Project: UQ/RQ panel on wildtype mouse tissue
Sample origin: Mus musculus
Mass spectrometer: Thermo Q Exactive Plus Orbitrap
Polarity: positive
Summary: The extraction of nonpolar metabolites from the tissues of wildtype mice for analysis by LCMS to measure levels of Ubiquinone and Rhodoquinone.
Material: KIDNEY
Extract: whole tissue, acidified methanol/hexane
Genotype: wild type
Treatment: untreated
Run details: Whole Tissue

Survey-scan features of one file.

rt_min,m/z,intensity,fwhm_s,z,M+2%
3.98,793.593,2.4e6,14,1,9
3.98,758.570,1.7e6,15,1,-
3.98,752.560,1.4e6,17,1,19
3.98,760.585,1.2e6,15,1,-
3.98,762.499,9.4e5,7,1,-
3.98,734.570,9.2e5,15,1,10
3.98,784.590,9.2e5,14,1,-
3.98,786.601,8.4e5,14,-,-
3.98,814.550,4.0e5,13,-,-
3.98,783.574,3.5e5,15,-,-
3.98,780.557,3.1e5,15,1,-
3.98,813.682,2.4e5,15,-,-
3.98,837.533,2.3e5,14,1,-
3.98,764.530,2.2e5,14,1,-
3.98,815.575,1.8e5,9,-,-
3.98,830.564,1.8e5,13,1,-
3.98,746.570,1.4e5,13,1,-
3.98,815.695,1.2e5,14,-,-
3.98,833.585,9.4e4,14,-,-
3.99,804.567,9.3e4,14,-,-
4.00,788.629,2.2e5,9,1,-
4.01,792.590,4.7e6,14,-,-
4.01,782.570,7.6e5,15,-,-
4.01,818.604,6.6e5,13,1,-
4.01,787.597,3.4e5,14,-,-
4.01,828.550,1.9e5,13,1,-
4.01,796.594,1.4e5,14,-,-
4.01,724.528,8.5e4,17,1,-
4.02,810.604,7.2e5,14,1,-
4.02,820.616,2.7e5,10,1,20
4.02,730.574,9.7e4,20,1,-
4.03,806.569,3.3e6,12,1,26
4.03,834.602,1.1e6,12,1,-
4.03,812.535,6.0e5,211,1,-
4.03,832.584,2.0e5,13,-,-
4.03,816.573,1.9e5,14,1,-
4.03,928.773,1.8e5,12,1,18
4.03,771.575,1.6e5,17,1,-
4.03,774.537,1.1e5,17,-,-
4.03,732.556,9.1e4,18,1,-
4.04,778.572,2.9e5,15,1,-
4.04,728.561,1.7e5,15,1,-
4.04,755.574,8.2e4,15,-,-
4.04,902.758,7.4e4,12,1,-
4.05,738.507,8.5e5,6,1,19
4.05,750.538,7.2e4,17,-,-
4.07,620.437,1.1e5,34,-,-
4.08,714.512,1.0e5,9,1,-
4.09,628.196,1.1e6,2,1,47
4.09,788.517,9.8e5,7,1,-
4.09,634.452,1.1e5,16,-,-
4.11,688.521,8.4e4,18,1,-
4.11,644.499,8.1e4,31,1,-
4.12,986.716,1.6e5,2,1,27
4.12,678.480,1.1e5,18,-,-
4.12,722.506,1.1e5,13,1,-
4.12,716.546,9.9e4,16,1,30
4.13,790.645,9.3e4,2,-,-
4.14,708.496,1.2e5,26,-,-
4.15,672.523,1.3e5,16,1,-
4.15,628.500,1.2e5,8,1,-
4.15,686.543,8.5e4,15,1,-
4.15,635.480,7.4e4,6,2,-
4.15,906.559,7.4e4,9,-,-
4.17,970.722,1.7e5,3,1,-
4.18,944.710,9.0e4,3,1,-
4.19,700.551,8.1e4,17,1,-
4.19,612.505,7.4e4,14,1,-
4.20,642.509,1.1e5,15,-,-
4.20,780.578,8.4e4,4,2,-
4.20,678.003,8.2e4,11,-,-
4.21,934.567,1.4e5,6,1,-
4.21,603.966,1.2e5,14,-,-
4.21,735.551,1.0e5,10,2,-
4.21,648.482,1.0e5,13,2,-
4.22,856.521,1.4e5,9,1,18
4.22,641.367,1.4e5,32,1,12
4.22,764.556,1.1e5,10,2,-
4.22,619.457,1.0e5,12,2,-
4.23,680.476,1.1e5,12,-,-
4.23,677.500,1.1e5,12,-,-
4.23,685.388,9.9e4,12,-,-
4.24,702.215,1.2e6,2,1,53
4.24,661.507,2.5e5,11,2,-
4.24,706.521,1.2e5,12,2,-
4.25,690.527,3.0e5,10,2,-
4.27,962.631,1.8e5,6,1,26
4.27,632.987,1.5e5,12,2,-
4.28,719.548,2.8e5,9,-,-
4.28,603.451,1.5e5,13,1,-
4.29,818.683,1.5e5,3,1,-
4.29,840.659,1.2e5,4,-,-
4.29,662.510,1.1e5,12,-,-
4.29,656.515,9.9e4,7,1,-
4.30,632.485,2.2e5,12,-,-
4.33,720.049,2.3e5,9,2,-
4.34,777.589,2.3e5,8,2,-
4.36,748.568,2.6e5,9,2,-
4.36,806.602,2.0e5,7,2,-
4.36,679.450,1.5e5,3,-,-
